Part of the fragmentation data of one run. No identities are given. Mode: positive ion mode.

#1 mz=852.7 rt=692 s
mz,intensity
67.8,8
198.8,7
227.0,23
245.1,7
446.9,8
494.6,13
586.9,8
687.5,7
777.6,17
778.6,16
779.6,8
780.6,31
781.6,44
782.6,8
803.6,7
850.0,8
852.3,7
852.6,100

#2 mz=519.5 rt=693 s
mz,intensity
238.3,5
247.0,4
270.3,14
271.3,7
298.2,5
362.8,4
362.9,4
380.5,4
385.2,4
441.3,5
454.3,5
488.4,5
516.4,5
516.5,25
517.5,25
517.5,33
519.2,7
519.5,100

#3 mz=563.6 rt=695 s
mz,intensity
91.0,4
159.0,11
227.0,22
253.7,3
254.3,4
280.4,4
294.9,8
362.9,19
363.9,6
430.9,30
448.8,4
481.8,4
520.6,6
542.5,4
560.4,5
560.5,5
561.4,5
563.5,100

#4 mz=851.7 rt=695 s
mz,intensity
117.1,7
159.0,8
185.0,6
227.0,25
243.9,7
379.4,9
439.1,6
447.9,18
498.3,6
503.9,8
525.4,7
569.5,7
777.6,7
779.6,34
780.6,53
781.6,20
843.6,7
851.6,100

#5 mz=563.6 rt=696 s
mz,intensity
159.0,15
226.9,59
228.0,8
228.2,6
268.3,7
294.9,13
331.5,7
362.9,26
430.9,25
522.3,6
532.9,6
539.8,7
560.6,8
561.4,10
563.4,8
563.5,100
563.6,6
563.8,7

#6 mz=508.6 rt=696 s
mz,intensity
252.3,6
256.3,11
285.1,7
307.9,7
327.3,8
352.3,6
371.2,8
371.2,9
372.2,7
470.1,8
474.3,7
474.8,7
505.3,11
506.6,8
508.2,7
508.3,7
508.6,100
508.7,6

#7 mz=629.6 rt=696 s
mz,intensity
142.9,35
147.1,11
227.0,27
263.2,9
272.7,12
349.8,9
357.2,9
362.9,10
373.3,29
374.3,12
401.3,9
402.4,10
426.2,10
599.4,10
626.7,11
627.4,25
629.5,33
629.5,100

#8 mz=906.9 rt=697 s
mz,intensity
162.7,12
227.0,100
244.0,11
294.9,25
362.9,28
364.9,11
430.9,21
494.6,13
498.9,11
537.2,13
566.9,17
631.6,11
632.5,10
634.9,29
702.9,22
702.9,15
838.8,15
903.7,16

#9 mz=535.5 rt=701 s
mz,intensity
227.0,20
239.2,17
251.7,18
264.2,19
277.3,21
313.3,22
336.8,19
354.4,18
363.0,18
371.2,17
430.9,17
471.8,18
489.8,18
492.5,31
532.3,18
532.5,20
532.9,33
535.5,100

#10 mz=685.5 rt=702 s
mz,intensity
142.9,2
153.1,1
227.0,2
231.1,1
232.9,2
275.1,1
335.7,1
520.0,1
617.4,2
617.4,1
664.4,1
674.6,1
682.6,1
683.4,3
685.4,100
685.5,1
685.6,2
685.6,2

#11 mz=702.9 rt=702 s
mz,intensity
159.0,17
227.0,86
294.9,27
360.9,14
362.9,61
363.9,23
364.9,17
430.9,100
495.3,31
498.9,28
566.7,12
566.9,16
699.0,19
699.4,17
699.5,12
700.5,16
700.7,13
701.4,29

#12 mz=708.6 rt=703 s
mz,intensity
142.9,6
383.1,11
439.2,21
440.2,12
495.3,97
496.3,23
497.3,9
551.3,56
552.3,17
553.3,10
607.4,18
608.4,10
629.5,6
663.4,63
663.5,13
664.5,34
665.5,10
708.5,100

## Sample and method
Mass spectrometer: maXis
Study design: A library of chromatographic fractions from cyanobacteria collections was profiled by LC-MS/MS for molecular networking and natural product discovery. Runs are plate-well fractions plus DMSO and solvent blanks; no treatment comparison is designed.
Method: LC-ESI-qToF MS/MS, maXis
Run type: blank
Dataset: Cyanobacteria
